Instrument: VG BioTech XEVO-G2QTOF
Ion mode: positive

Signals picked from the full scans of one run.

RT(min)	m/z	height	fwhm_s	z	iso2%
10.71	337.269	2.7e2	1	-	-
10.71	286.906	1.8e2	2	-	-
10.71	200.127	1.4e2	1	-	-
10.71	610.268	1.3e2	2	-	-
10.72	223.987	3.1e2	1	-	-
10.72	256.916	1.9e2	3	-	-
10.72	610.284	1.7e2	2	-	-
10.73	91.503	2.1e2	3	-	-
10.73	431.258	1.6e2	2	-	-
10.73	130.048	1.6e2	8	-	-
10.73	579.281	1.5e2	3	-	-
10.74	186.981	4.8e2	4	-	-
10.74	128.110	2.0e2	2	-	-
10.74	338.281	2.0e2	2	-	-
10.74	158.986	1.3e2	2	-	-
10.74	135.083	1.7e2	1	-	-
10.74	609.292	1.4e2	2	-	-
10.74	131.533	2.7e2	8	-	-
10.74	255.224	1.4e2	2	-	-
10.75	335.254	3.6e2	3	-	-
10.75	190.955	1.9e2	2	-	-
10.75	169.085	2.3e2	1	-	-
10.75	132.532	1.4e2	5	-	-
10.76	284.913	2.1e2	3	-	-
10.76	101.072	1.9e2	5	-	-
10.78	225.163	1.4e2	1	-	-
10.79	147.934	1.8e2	3	-	-
10.81	1213.505	5.7e2	3	1	-
10.81	449.272	2.1e2	4	-	-
10.82	431.256	2.5e2	6	-	-
10.83	487.221	2.6e2	5	-	-
10.85	636.256	7.7e2	7	-	-
10.86	669.286	3.9e2	2	-	-
10.86	708.301	2.4e2	4	-	-
10.86	363.313	2.2e2	5	-	-
10.86	299.261	1.3e2	12	-	-
10.87	570.596	6.2e2	4	-	-
10.87	110.020	3.3e2	14	-	-
10.87	253.217	1.4e2	3	-	-
10.87	715.308	1.4e2	10	-	-
10.88	614.480	2.2e2	10	-	-
10.88	284.911	2.1e2	7	-	-
10.88	227.204	1.6e2	7	-	-
10.88	163.039	1.4e2	6	-	-
10.89	591.389	4.1e2	8	-	-
10.89	509.401	3.0e2	8	-	-
10.89	171.151	2.6e2	9	-	-
10.89	466.407	2.6e2	6	-	-
10.89	109.101	2.3e2	4	-	-
10.89	153.134	1.7e2	12	-	-
10.89	95.084	1.7e2	7	-	-
10.89	623.242	1.6e2	8	-	-
10.89	182.962	1.6e2	9	-	-
10.91	685.285	6.2e2	7	-	-
10.91	181.122	5.5e2	7	-	-
10.91	297.244	4.2e2	14	-	-
10.91	263.236	3.5e2	7	-	-
10.91	465.381	2.9e2	9	-	-
10.91	614.491	2.6e2	15	-	-
10.91	532.328	2.2e2	9	-	-
10.91	223.985	2.1e2	4	-	-
10.91	295.225	1.9e2	9	-	-
10.91	553.432	1.7e2	4	-	-
10.91	241.216	1.7e2	14	-	-
10.91	321.220	1.6e2	11	-	-
10.91	195.123	1.6e2	6	-	-
10.92	249.257	6.4e2	10	-	-
10.92	415.284	5.8e2	11	-	-
10.92	547.363	5.0e2	8	-	-
10.92	482.404	4.7e2	11	-	-
10.92	265.253	3.9e2	10	-	-
10.92	679.434	3.3e2	7	-	-
10.92	153.125	2.8e2	6	-	-
10.92	268.082	2.8e2	9	-	-
10.92	623.294	2.7e2	11	-	-
10.92	491.368	2.5e2	7	-	-
10.92	615.405	2.2e2	7	-	-
10.96	605.276	7.2e2	16	1	-
10.96	333.299	3.5e2	9	-	-
10.96	599.403	3.5e2	7	-	-
10.96	635.410	2.4e2	15	-	-
10.96	227.197	2.1e2	9	-	-
10.96	435.286	2.0e2	8	-	-
10.96	433.143	1.7e2	7	-	-
10.96	548.373	1.5e2	7	-	-
10.96	299.250	1.5e2	6	-	-
10.97	459.307	6.0e2	12	-	-
10.97	149.023	5.1e2	18	-	-
10.97	671.269	5.0e2	19	-	-
10.97	526.433	4.7e2	12	-	-
10.97	570.460	3.9e2	14	-	-
10.97	627.670	3.6e2	6	-	-
10.97	639.232	2.5e2	9	-	-
10.97	571.353	2.3e2	11	-	-
10.97	333.309	2.1e2	11	-	-
10.97	767.499	1.6e2	12	-	-
10.97	301.181	1.4e2	15	-	-
10.99	377.324	7.4e2	10	-	-
10.99	438.379	4.8e2	9	-	-
10.99	655.276	3.5e2	5	-	-
